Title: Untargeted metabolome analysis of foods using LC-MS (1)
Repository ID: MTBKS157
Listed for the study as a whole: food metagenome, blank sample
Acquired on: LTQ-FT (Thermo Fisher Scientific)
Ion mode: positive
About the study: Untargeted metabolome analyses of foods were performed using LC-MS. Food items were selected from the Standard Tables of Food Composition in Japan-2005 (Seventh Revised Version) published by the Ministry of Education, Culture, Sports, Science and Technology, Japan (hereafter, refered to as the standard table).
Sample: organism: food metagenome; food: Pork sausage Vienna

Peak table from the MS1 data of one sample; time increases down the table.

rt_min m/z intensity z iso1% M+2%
86.42 1348.911 2.7e4 - - -
86.42 361.248 2.6e4 - - -
86.42 552.428 2.4e4 - - -
86.42 327.158 2.4e4 - - -
86.42 317.184 2.3e4 - - -
86.42 394.596 2.2e4 - - -
86.42 424.949 2.2e4 - - -
86.42 480.169 2.0e4 - - -
86.42 460.360 2.0e4 - - -
86.42 749.419 2.0e4 - - -
86.42 516.230 1.9e4 - - -
86.42 517.343 1.8e4 - - -
86.42 296.258 1.6e4 - - -
86.42 670.709 1.5e4 - - -
86.45 747.086 6.0e4 - - -
86.45 677.018 5.9e4 - - -
86.45 560.320 5.5e4 - - -
86.45 627.343 4.9e4 1 43 -
86.45 1127.630 4.8e4 - - -
86.45 1122.354 4.6e4 - - -
86.45 610.565 4.2e4 - - -
86.45 481.132 4.2e4 - - -
86.45 255.232 3.8e4 - - -
86.45 483.070 3.2e4 - - -
86.45 674.480 3.0e4 - - -
86.45 483.719 2.5e4 - - -
86.45 519.584 2.4e4 2 58 -
86.45 745.538 2.1e4 - - -
86.45 462.248 2.0e4 - - -
86.45 611.602 1.9e4 - - -
86.45 957.122 1.8e4 - - -
86.45 338.173 1.5e4 - - -
86.45 314.175 1.5e4 - - -
86.45 747.862 1.5e4 - - -
86.45 450.221 1.5e4 - - -
86.47 964.821 8.2e4 - - -
86.47 962.240 8.1e4 - - -
86.47 517.715 6.6e4 - - -
86.47 967.414 6.4e4 - - -
86.47 675.747 5.4e4 - - -
86.47 561.194 5.3e4 - - -
86.47 562.509 2.3e4 - - -
86.47 960.956 2.3e4 - - -
86.47 559.884 1.7e4 - - -
86.50 562.070 6.5e4 - - -
86.50 519.210 6.2e4 1 34 -
86.50 768.372 5.8e4 1 45 -
86.50 516.972 5.0e4 - - -
86.50 563.832 4.0e4 - - -
86.50 518.461 3.7e4 - - -
86.50 559.449 2.8e4 - - -
86.50 560.756 2.7e4 - - -
86.50 910.509 2.6e4 - - -
86.50 482.099 2.6e4 - - -
86.50 845.073 2.6e4 - - -
86.50 520.712 2.5e4 - - -
86.50 561.632 2.2e4 - - -
86.50 450.298 2.0e4 - - -
86.50 963.529 1.8e4 - - -
86.50 842.107 1.7e4 - - -
86.50 564.274 1.7e4 - - -
86.52 371.185 4.0e4 1 31 -
86.52 613.786 2.3e4 - - -
86.52 690.523 2.2e4 - - -
86.55 449.236 2.7e4 - - -
86.55 515.275 1.9e4 - - -
86.55 454.191 1.6e4 - - -
86.55 789.147 1.6e4 - - -
86.55 417.274 1.6e4 - - -
86.58 746.391 6.9e4 1 50 12
86.58 558.268 3.5e4 - - -
86.58 747.384 1.6e4 - - -
86.58 195.101 1.5e4 - - -
86.58 872.448 1.5e4 - - -
86.61 453.188 5.8e4 1 26 -
86.61 670.323 2.4e4 - - -
86.61 492.274 2.1e4 - - -
86.61 469.162 2.0e4 - - -
86.64 952.483 1.5e4 1 49 -
86.67 557.264 8.8e4 - - -
86.67 462.248 6.7e4 1 28 -
86.67 545.269 5.2e4 1 17 -
86.67 515.275 2.9e4 1 39 -
86.67 195.102 2.2e4 - - -
86.67 899.362 1.8e4 - - -
86.67 476.264 1.6e4 - - -
86.71 371.185 5.4e4 1 23 -
86.74 312.159 6.5e4 1 23 -
86.74 286.144 2.6e4 - - -
86.74 501.259 1.8e4 - - -
86.77 670.324 2.2e4 1 45 -
86.79 1063.673 5.6e4 1 66 26
86.79 574.276 2.1e4 1 35 -
86.85 504.308 2.9e4 1 24 -
86.87 544.327 4.5e4 1 27 -
86.87 286.144 2.9e4 - - -
86.87 1049.658 1.9e4 1 54 -
86.90 312.159 6.3e4 1 22 -
86.93 328.191 2.6e4 1 19 -
86.99 317.194 2.0e4 - - -
